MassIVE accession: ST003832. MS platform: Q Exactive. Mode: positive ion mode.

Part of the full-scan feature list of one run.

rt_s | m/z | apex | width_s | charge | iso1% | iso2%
580 | 207.059 | 2.1e5 | 22 | - | - | -
580 | 172.061 | 1.9e5 | 22 | - | - | -
580 | 170.096 | 1.4e5 | 15 | - | - | -
580 | 74.096 | 1.1e5 | 18 | - | - | -
580 | 90.091 | 8.7e4 | 171 | - | - | -
582 | 71.073 | 3.6e5 | 9 | - | - | -
582 | 378.123 | 3.1e5 | 13 | - | - | -
582 | 153.071 | 2.9e5 | 15 | - | - | -
582 | 551.157 | 2.8e5 | 12 | - | - | -
582 | 317.082 | 2.5e5 | 15 | - | - | -
582 | 166.026 | 1.8e5 | 16 | - | - | -
583 | 353.108 | 2.3e5 | 18 | - | - | -
583 | 353.095 | 2.3e5 | 15 | - | - | -
583 | 536.164 | 1.7e5 | 21 | - | - | -
585 | 183.810 | 3.5e5 | 13 | - | - | -
585 | 572.187 | 2.9e5 | 12 | - | - | -
585 | 176.103 | 2.2e5 | 18 | - | - | -
585 | 500.148 | 1.4e5 | 13 | - | - | -
585 | 159.076 | 1.1e5 | 28 | - | - | -
585 | 91.783 | 8.0e4 | 13 | - | - | -
586 | 265.111 | 1.9e5 | 46 | - | - | -
588 | 148.014 | 4.3e5 | 12 | - | - | -
588 | 184.336 | 3.1e5 | 18 | - | - | -
588 | 244.165 | 1.3e5 | 12 | - | - | -
588 | 90.055 | 1.1e5 | 34 | - | - | -
589 | 184.114 | 1.4e5 | 16 | - | - | -
591 | 446.068 | 2.2e5 | 19 | - | - | -
591 | 336.139 | 1.8e5 | 12 | - | - | -
591 | 183.812 | 1.7e5 | 9 | - | - | -
591 | 184.144 | 1.5e5 | 19 | - | - | -
591 | 251.185 | 1.5e5 | 13 | - | - | -
592 | 566.105 | 1.3e5 | 12 | - | - | -
592 | 544.132 | 1.2e5 | 9 | - | - | -
594 | 263.049 | 2.0e5 | 38 | - | - | -
594 | 284.032 | 1.4e5 | 13 | - | - | -
594 | 307.063 | 1.1e5 | 9 | - | - | -
594 | 413.108 | 1.0e5 | 13 | - | - | -
594 | 329.005 | 9.6e4 | 13 | - | - | -
594 | 157.061 | 8.4e4 | 12 | - | - | -
594 | 404.068 | 6.2e4 | 15 | - | - | -
595 | 414.104 | 3.8e5 | 21 | - | - | -
595 | 345.105 | 1.2e5 | 10 | - | - | -
595 | 92.046 | 1.2e5 | 12 | - | - | -
595 | 129.066 | 9.3e4 | 19 | - | - | -
595 | 111.055 | 7.9e4 | 18 | - | - | -
595 | 399.250 | 7.6e4 | 45 | - | - | -
597 | 86.096 | 3.5e5 | 7 | - | - | -
597 | 189.196 | 2.9e5 | 62 | - | - | -
597 | 116.034 | 2.6e5 | 13 | - | - | -
597 | 280.102 | 1.2e5 | 30 | - | - | -
597 | 393.290 | 7.8e4 | 34 | - | - | -
597 | 96.044 | 6.2e4 | 42 | - | - | -
597 | 664.115 | 5.6e4 | 12 | - | - | -
598 | 281.061 | 1.5e5 | 24 | - | - | -
598 | 386.054 | 1.0e5 | 12 | - | - | -
598 | 383.038 | 9.7e4 | 16 | - | - | -
598 | 400.050 | 9.6e4 | 10 | - | - | -
598 | 234.097 | 9.3e4 | 16 | - | - | -
598 | 80.973 | 9.1e4 | 13 | - | - | -
598 | 171.138 | 6.3e4 | 69 | - | - | -
598 | 155.082 | 4.8e4 | 70 | - | - | -
600 | 364.072 | 1.3e5 | 13 | - | - | -
600 | 165.114 | 1.3e5 | 237 | - | - | -
600 | 184.042 | 1.0e5 | 12 | - | - | -
600 | 176.139 | 7.5e4 | 66 | - | - | -
600 | 415.107 | 6.4e4 | 15 | - | - | -
600 | 143.045 | 6.1e4 | 10 | - | - | -
600 | 141.018 | 5.7e4 | 9 | - | - | -
600 | 148.073 | 5.6e4 | 28 | - | - | -
600 | 277.150 | 5.5e4 | 9 | - | - | -
600 | 252.107 | 5.1e4 | 19 | - | - | -
601 | 378.068 | 4.0e5 | 10 | - | - | -
601 | 71.073 | 8.9e4 | 9 | - | - | -
601 | 339.103 | 8.4e4 | 27 | - | - | -
601 | 140.011 | 7.7e4 | 9 | - | - | -
601 | 306.058 | 7.6e4 | 6 | - | - | -
601 | 398.081 | 7.1e4 | 12 | - | - | -
601 | 321.092 | 6.9e4 | 33 | - | - | -
601 | 216.985 | 6.0e4 | 10 | - | - | -
601 | 161.165 | 5.1e4 | 66 | - | - | -
601 | 165.051 | 4.8e4 | 15 | - | - | -
603 | 195.003 | 2.8e5 | 10 | - | - | -
603 | 271.103 | 1.3e5 | 15 | - | - | -
603 | 450.117 | 1.1e5 | 15 | - | - | -
603 | 181.083 | 9.3e4 | 15 | - | - | -
603 | 356.086 | 8.5e4 | 10 | - | - | -
603 | 188.053 | 7.8e4 | 9 | - | - | -
603 | 519.179 | 6.4e4 | 15 | - | - | -
603 | 72.044 | 6.3e4 | 12 | - | - | -
603 | 138.092 | 6.2e4 | 506 | - | - | -
603 | 313.143 | 6.0e4 | 241 | - | - | -
603 | 410.073 | 5.4e4 | 34 | - | - | -
603 | 129.077 | 5.2e4 | 116 | - | - | -
603 | 463.088 | 5.2e4 | 18 | - | - | -
603 | 174.076 | 5.0e4 | 22 | - | - | -
603 | 313.175 | 4.0e4 | 30 | - | - | -
604 | 184.006 | 3.4e5 | 4 | - | - | -
604 | 98.984 | 3.3e5 | 15 | - | - | -
604 | 350.088 | 1.6e5 | 15 | - | - | -
604 | 166.064 | 1.5e5 | 16 | - | - | -
604 | 178.123 | 1.4e5 | 75 | - | - | -
604 | 633.083 | 1.0e5 | 15 | - | - | -
604 | 264.107 | 7.2e4 | 15 | - | - | -
604 | 511.117 | 6.3e4 | 15 | - | - | -
604 | 394.078 | 6.1e4 | 10 | - | - | -
604 | 419.060 | 5.5e4 | 18 | - | - | -
604 | 361.086 | 5.5e4 | 21 | - | - | -
604 | 89.107 | 5.1e4 | 16 | - | - | -
606 | 611.101 | 2.7e5 | 15 | 1 | 26 | -
606 | 189.051 | 1.4e5 | 24 | - | - | -
606 | 301.052 | 1.1e5 | 12 | - | - | -
606 | 205.191 | 8.1e4 | 39 | - | - | -
606 | 328.125 | 6.7e4 | 10 | - | - | -
606 | 232.081 | 6.6e4 | 34 | - | - | -
606 | 336.103 | 6.0e4 | 16 | - | - | -
606 | 214.071 | 5.6e4 | 39 | - | - | -
606 | 302.063 | 5.0e4 | 12 | - | - | -
607 | 450.018 | 4.0e5 | 15 | 1 | 13 | -
607 | 489.114 | 1.2e5 | 12 | - | - | -
607 | 491.032 | 1.0e5 | 13 | - | - | -
607 | 362.071 | 7.8e4 | 27 | - | - | -
607 | 273.119 | 6.1e4 | 9 | - | - | -
607 | 626.038 | 5.6e4 | 10 | - | - | -
607 | 237.196 | 4.9e4 | 30 | - | - | -
607 | 100.039 | 4.5e4 | 39 | - | - | -
607 | 465.992 | 4.3e4 | 15 | - | - | -
609 | 310.113 | 7.4e4 | 27 | - | - | -
609 | 461.358 | 7.1e4 | 39 | - | - | -
609 | 184.339 | 6.9e4 | 19 | - | - | -
609 | 450.005 | 6.1e4 | 13 | - | - | -
609 | 855.064 | 5.9e4 | 9 | - | - | -
609 | 123.100 | 4.0e4 | 34 | - | - | -
610 | 166.079 | 1.4e5 | 10 | - | - | -
610 | 150.128 | 9.3e4 | 85 | - | - | -
610 | 74.023 | 6.1e4 | 10 | - | - | -
610 | 912.163 | 5.9e4 | 13 | - | - | -
612 | 125.000 | 3.9e5 | 18 | - | - | -
612 | 205.082 | 3.5e5 | 13 | - | - | -
612 | 164.128 | 1.2e5 | 40 | - | - | -
612 | 86.096 | 1.2e5 | 12 | - | - | -
612 | 391.098 | 7.9e4 | 21 | - | - | -
612 | 167.068 | 7.7e4 | 18 | - | - | -
612 | 274.107 | 6.9e4 | 15 | - | - | -
612 | 325.042 | 6.5e4 | 12 | - | - | -
612 | 132.077 | 6.0e4 | 18 | - | - | -
612 | 371.315 | 5.4e4 | 497 | - | - | -
612 | 87.055 | 5.3e4 | 42 | - | - | -
612 | 315.058 | 4.9e4 | 13 | - | - | -
612 | 207.124 | 4.7e4 | 60 | - | - | -
612 | 149.081 | 4.7e4 | 15 | - | - | -
612 | 218.211 | 4.3e4 | 10 | - | - | -
612 | 441.103 | 4.1e4 | 7 | - | - | -
613 | 136.062 | 4.6e5 | 53 | - | - | -
613 | 185.071 | 3.1e5 | 15 | - | - | -
613 | 232.093 | 1.4e5 | 185 | - | - | -
613 | 356.129 | 9.5e4 | 16 | - | - | -
613 | 266.106 | 9.2e4 | 40 | - | - | -
613 | 506.014 | 5.4e4 | 19 | - | - | -
613 | 146.081 | 4.5e4 | 34 | - | - | -
613 | 70.065 | 4.3e4 | 10 | - | - | -
614 | 755.140 | 1.7e5 | 15 | 1 | 32 | -
614 | 224.128 | 9.9e4 | 511 | - | - | -
614 | 813.134 | 7.7e4 | 18 | - | - | -
614 | 773.151 | 6.8e4 | 9 | - | - | -
614 | 127.050 | 5.0e4 | 34 | - | - | -
614 | 190.050 | 5.0e4 | 60 | - | - | -
614 | 653.056 | 4.9e4 | 24 | - | - | -
614 | 343.077 | 4.8e4 | 10 | - | - | -
614 | 97.028 | 3.8e4 | 13 | - | - | -
616 | 338.119 | 4.4e5 | 16 | 1 | 15 | -
616 | 422.035 | 2.7e5 | 15 | 1 | 11 | -
616 | 615.153 | 2.3e5 | 13 | - | - | -
616 | 88.076 | 1.7e5 | 264 | - | - | -
616 | 791.153 | 1.6e5 | 15 | - | - | -
616 | 320.108 | 1.2e5 | 18 | - | - | -
616 | 646.044 | 1.1e5 | 10 | - | - | -
616 | 324.059 | 1.0e5 | 16 | - | - | -
616 | 348.070 | 8.0e4 | 34 | - | - | -
616 | 668.026 | 5.6e4 | 15 | - | - | -
616 | 294.082 | 4.9e4 | 25 | - | - | -
616 | 141.018 | 4.5e4 | 25 | - | - | -
616 | 112.039 | 4.1e4 | 9 | - | - | -
616 | 125.076 | 3.8e4 | 28 | - | - | -
617 | 144.066 | 2.7e5 | 19 | - | - | -
617 | 405.009 | 2.4e5 | 15 | - | - | -
617 | 290.269 | 8.5e4 | 105 | - | - | -
617 | 236.124 | 7.2e4 | 10 | - | - | -
617 | 139.050 | 5.5e4 | 46 | - | - | -
617 | 148.109 | 5.4e4 | 9 | - | - | -
617 | 113.071 | 4.4e4 | 34 | - | - | -
617 | 151.097 | 4.3e4 | 78 | - | - | -
617 | 276.071 | 4.1e4 | 15 | - | - | -
617 | 302.086 | 3.9e4 | 13 | - | - | -
617 | 248.170 | 3.9e4 | 123 | - | - | -
619 | 287.087 | 2.2e5 | 15 | 1 | 14 | -
619 | 230.140 | 1.4e5 | 262 | - | - | -
619 | 249.119 | 1.4e5 | 18 | - | - | -
619 | 168.066 | 1.4e5 | 13 | - | - | -
619 | 320.061 | 1.2e5 | 19 | - | - | -
619 | 260.053 | 8.7e4 | 12 | - | - | -
619 | 74.060 | 7.9e4 | 217 | - | - | -
619 | 250.987 | 6.3e4 | 21 | - | - | -
619 | 125.038 | 5.4e4 | 25 | - | - | -
619 | 760.582 | 5.1e4 | 31 | - | - | -
619 | 788.615 | 4.6e4 | 16 | - | - | -
619 | 209.077 | 4.5e4 | 102 | - | - | -
620 | 652.052 | 2.7e5 | 16 | - | - | -
620 | 323.108 | 2.3e5 | 18 | - | - | -
620 | 184.007 | 2.2e5 | 13 | - | - | -
620 | 856.125 | 1.3e5 | 10 | - | - | -
620 | 324.092 | 9.9e4 | 30 | - | - | -
620 | 322.017 | 9.0e4 | 18 | - | - | -
620 | 259.092 | 7.5e4 | 21 | - | - | -
620 | 126.055 | 7.3e4 | 22 | - | - | -
620 | 426.991 | 6.6e4 | 15 | - | - | -
620 | 76.021 | 5.1e4 | 10 | - | - | -
620 | 156.029 | 4.6e4 | 39 | - | - | -
620 | 229.022 | 4.0e4 | 25 | - | - | -
620 | 637.136 | 3.8e4 | 12 | - | - | -
622 | 340.027 | 3.5e5 | 40 | 1 | 13 | 12
622 | 757.087 | 2.5e5 | 13 | 1 | 36 | -
622 | 174.040 | 1.7e5 | 24 | - | - | -
622 | 205.045 | 1.2e5 | 15 | - | - | -
622 | 235.056 | 1.1e5 | 22 | - | - | -
622 | 231.061 | 7.3e4 | 18 | - | - | -
622 | 262.151 | 4.9e4 | 18 | - | - | -
622 | 143.045 | 4.6e4 | 62 | - | - | -
622 | 70.065 | 4.1e4 | 10 | - | - | -
622 | 190.035 | 3.9e4 | 18 | - | - | -
623 | 192.050 | 3.8e5 | 16 | - | - | -
623 | 292.113 | 2.9e5 | 25 | 1 | 30 | -
623 | 213.048 | 2.3e5 | 24 | - | - | -
623 | 233.027 | 2.3e5 | 15 | - | - | -
623 | 203.066 | 1.2e5 | 63 | - | - | -
623 | 319.077 | 1.2e5 | 16 | - | - | -
623 | 360.113 | 8.9e4 | 25 | - | - | -
623 | 130.055 | 7.3e4 | 40 | - | - | -
623 | 258.061 | 6.4e4 | 16 | - | - | -
623 | 424.089 | 6.3e4 | 15 | - | - | -
623 | 160.060 | 6.2e4 | 62 | - | - | -
623 | 412.089 | 6.2e4 | 27 | - | - | -
623 | 257.076 | 5.8e4 | 21 | - | - | -
623 | 309.227 | 5.4e4 | 25 | - | - | -
623 | 141.066 | 5.0e4 | 59 | - | - | -
623 | 473.264 | 4.1e4 | 50 | - | - | -
625 | 251.041 | 3.4e5 | 13 | - | - | -
625 | 315.079 | 8.2e4 | 18 | - | - | -
625 | 250.044 | 6.1e4 | 13 | - | - | -
625 | 256.030 | 4.9e4 | 22 | - | - | -
625 | 155.045 | 4.5e4 | 27 | - | - | -
625 | 253.067 | 4.4e4 | 18 | - | - | -
626 | 271.027 | 2.9e5 | 15 | - | - | -
626 | 248.042 | 2.2e5 | 13 | - | - | -
626 | 277.139 | 1.4e5 | 12 | - | - | -
626 | 179.049 | 7.9e4 | 58 | - | - | -
626 | 347.167 | 5.4e4 | 12 | - | - | -
626 | 99.055 | 5.4e4 | 169 | - | - | -
626 | 263.013 | 3.9e4 | 15 | - | - | -
628 | 233.077 | 1.7e5 | 165 | - | - | -
628 | 235.092 | 1.7e5 | 18 | - | - | -
628 | 365.069 | 1.4e5 | 27 | - | - | -
628 | 248.076 | 8.2e4 | 27 | - | - | -
628 | 287.001 | 8.0e4 | 14 | - | - | -
628 | 417.044 | 5.9e4 | 22 | - | - | -
628 | 428.084 | 5.7e4 | 13 | - | - | -
628 | 130.046 | 5.5e4 | 8 | - | - | -
628 | 492.008 | 4.7e4 | 24 | - | - | -
628 | 472.129 | 4.1e4 | 8 | - | - | -
628 | 289.162 | 3.8e4 | 11 | - | - | -
629 | 187.071 | 1.3e5 | 17 | - | - | -
629 | 367.093 | 1.3e5 | 41 | - | - | -
629 | 260.076 | 8.4e4 | 21 | - | - | -
629 | 349.054 | 4.8e4 | 12 | - | - | -
629 | 274.274 | 4.8e4 | 129 | - | - | -
631 | 88.112 | 1.5e5 | 90 | - | - | -
631 | 148.056 | 7.5e4 | 18 | - | - | -
631 | 268.103 | 6.7e4 | 49 | - | - | -
631 | 291.082 | 6.2e4 | 18 | - | - | -
631 | 465.065 | 4.6e4 | 32 | - | - | -
632 | 232.140 | 2.3e5 | 18 | - | - | -
632 | 262.103 | 1.9e5 | 30 | - | - | -
632 | 442.099 | 1.3e5 | 54 | - | - | -
632 | 236.998 | 6.7e4 | 21 | - | - | -
632 | 174.998 | 6.7e4 | 21 | - | - | -
632 | 204.050 | 6.6e4 | 18 | - | - | -
632 | 478.112 | 5.4e4 | 27 | - | - | -
632 | 142.027 | 4.8e4 | 15 | - | - | -
632 | 414.077 | 4.5e4 | 12 | - | - | -
634 | 255.008 | 1.8e5 | 26 | - | - | -
634 | 70.064 | 4.9e4 | 17 | - | - | -
634 | 273.071 | 4.7e4 | 18 | - | - | -
635 | 330.073 | 1.9e5 | 21 | 1 | 14 | -
635 | 250.051 | 5.8e4 | 35 | - | - | -
635 | 318.079 | 4.5e4 | 26 | - | - | -
635 | 156.988 | 4.3e4 | 28 | - | - | -
637 | 221.077 | 2.6e5 | 18 | 1 | 7 | -
637 | 146.165 | 2.3e5 | 23 | - | - | -
637 | 252.993 | 8.4e4 | 17 | - | - | -
637 | 209.003 | 7.0e4 | 12 | - | - | -
637 | 129.139 | 5.9e4 | 21 | - | - | -
637 | 221.003 | 4.3e4 | 17 | - | - | -
638 | 285.105 | 5.1e4 | 9 | - | - | -
638 | 411.061 | 4.2e4 | 11 | - | - | -
640 | 319.161 | 9.3e4 | 14 | - | - | -
640 | 204.134 | 7.3e4 | 23 | - | - | -
640 | 89.107 | 7.0e4 | 24 | - | - | -
640 | 333.066 | 6.7e4 | 12 | - | - | -
640 | 263.138 | 6.7e4 | 11 | - | - | -
640 | 314.108 | 5.7e4 | 21 | - | - | -
640 | 164.085 | 5.7e4 | 33 | - | - | -
640 | 157.080 | 5.5e4 | 61 | - | - | -
640 | 371.069 | 5.1e4 | 12 | - | - | -
640 | 263.112 | 4.9e4 | 6 | - | - | -
640 | 138.076 | 4.6e4 | 36 | - | - | -
640 | 199.108 | 4.6e4 | 24 | - | - | -
641 | 290.145 | 2.8e5 | 12 | 1 | 9 | -
641 | 231.011 | 2.5e5 | 21 | - | - | -
641 | 70.065 | 1.0e5 | 12 | - | - | -
641 | 264.121 | 7.2e4 | 14 | - | - | -
641 | 379.072 | 7.0e4 | 11 | - | - | -
641 | 245.057 | 6.7e4 | 9 | - | - | -
641 | 72.081 | 6.4e4 | 63 | - | - | -
641 | 868.137 | 6.4e4 | 17 | - | - | -
643 | 335.073 | 4.0e5 | 12 | 1 | 11 | -
643 | 234.077 | 2.9e5 | 23 | 1 | 9 | -
643 | 387.070 | 1.3e5 | 12 | - | - | -
643 | 357.055 | 1.3e5 | 11 | - | - | -
643 | 262.139 | 1.2e5 | 14 | 1 | 27 | -
643 | 244.066 | 8.0e4 | 17 | - | - | -
643 | 118.079 | 8.0e4 | 30 | - | - | -
643 | 166.098 | 7.8e4 | 315 | - | - | -
643 | 307.026 | 4.5e4 | 12 | - | - | -
643 | 157.170 | 4.0e4 | 47 | - | - | -
644 | 270.148 | 3.5e5 | 36 | 1 | 13 | -
644 | 232.043 | 2.8e5 | 18 | - | - | -
644 | 248.087 | 2.0e5 | 14 | - | - | -
644 | 230.027 | 1.5e5 | 17 | - | - | -
644 | 391.101 | 9.8e4 | 9 | - | - | -
644 | 285.093 | 9.1e4 | 14 | - | - | -
644 | 500.023 | 8.8e4 | 18 | - | - | -
644 | 304.161 | 8.4e4 | 18 | - | - | -
644 | 382.115 | 5.4e4 | 14 | - | - | -
644 | 338.076 | 5.0e4 | 11 | - | - | -
644 | 289.054 | 4.7e4 | 60 | - | - | -
644 | 308.108 | 4.5e4 | 11 | - | - | -
644 | 280.136 | 4.4e4 | 42 | - | - | -
644 | 519.179 | 4.1e4 | 21 | - | - | -
644 | 233.059 | 3.9e4 | 45 | - | - | -
646 | 244.079 | 4.2e5 | 12 | 1 | 9 | -
646 | 281.030 | 1.0e5 | 14 | - | - | -
646 | 184.140 | 9.8e4 | 12 | - | - | -
646 | 260.197 | 8.2e4 | 15 | - | - | -
646 | 386.146 | 5.6e4 | 9 | - | - | -
646 | 386.073 | 4.9e4 | 11 | - | - | -
646 | 261.121 | 4.9e4 | 17 | - | - | -
646 | 246.001 | 4.7e4 | 14 | - | - | -
646 | 198.097 | 4.4e4 | 12 | - | - | -
646 | 308.072 | 4.2e4 | 17 | - | - | -
646 | 342.043 | 4.2e4 | 9 | - | - | -
646 | 76.021 | 3.9e4 | 49 | - | - | -
648 | 355.027 | 1.6e5 | 15 | - | - | -
648 | 184.067 | 1.0e5 | 26 | - | - | -
648 | 311.095 | 9.6e4 | 115 | - | - | -
648 | 214.032 | 9.0e4 | 18 | - | - | -
648 | 460.110 | 8.7e4 | 56 | - | - | -
648 | 246.060 | 6.6e4 | 14 | - | - | -
648 | 398.993 | 6.5e4 | 11 | - | - | -
648 | 184.009 | 6.4e4 | 14 | - | - | -
648 | 301.016 | 5.5e4 | 14 | - | - | -
648 | 371.000 | 4.4e4 | 17 | - | - | -
649 | 322.070 | 2.4e5 | 12 | - | - | -
649 | 339.096 | 1.4e5 | 11 | - | - | -
649 | 247.042 | 1.1e5 | 12 | - | - | -
649 | 131.045 | 1.1e5 | 55 | - | - | -
649 | 482.996 | 5.7e4 | 21 | - | - | -
649 | 504.965 | 5.0e4 | 15 | - | - | -
651 | 222.982 | 5.9e4 | 14 | - | - | -
652 | 347.058 | 1.5e5 | 23 | - | - | -
652 | 418.059 | 9.7e4 | 12 | - | - | -
652 | 142.948 | 8.5e4 | 15 | - | - | -
652 | 150.998 | 6.4e4 | 12 | - | - | -
654 | 149.056 | 2.5e5 | 39 | - | - | -
654 | 489.085 | 1.7e5 | 12 | 1 | 18 | -
654 | 447.067 | 6.0e4 | 12 | - | - | -
654 | 276.155 | 5.3e4 | 15 | - | - | -
654 | 175.181 | 5.1e4 | 41 | - | - | -
654 | 345.043 | 4.3e4 | 11 | - | - | -
655 | 823.594 | 1.4e5 | 34 | 3 | 84 | -
655 | 988.313 | 7.5e4 | 25 | - | - | -
655 | 987.911 | 6.4e4 | 18 | - | - | -
655 | 996.406 | 3.9e4 | 12 | - | - | -
657 | 617.947 | 4.3e5 | 33 | - | - | -
657 | 706.081 | 4.2e5 | 30 | - | - | -
657 | 710.035 | 1.5e5 | 9 | 1 | 34 | 21
657 | 906.190 | 1.4e5 | 15 | - | - | -
657 | 988.113 | 9.4e4 | 37 | - | - | -
657 | 725.925 | 9.0e4 | 12 | - | - | -
657 | 649.930 | 5.4e4 | 11 | - | - | -
657 | 747.907 | 4.3e4 | 8 | - | - | -
658 | 618.072 | 4.6e5 | 30 | - | - | -
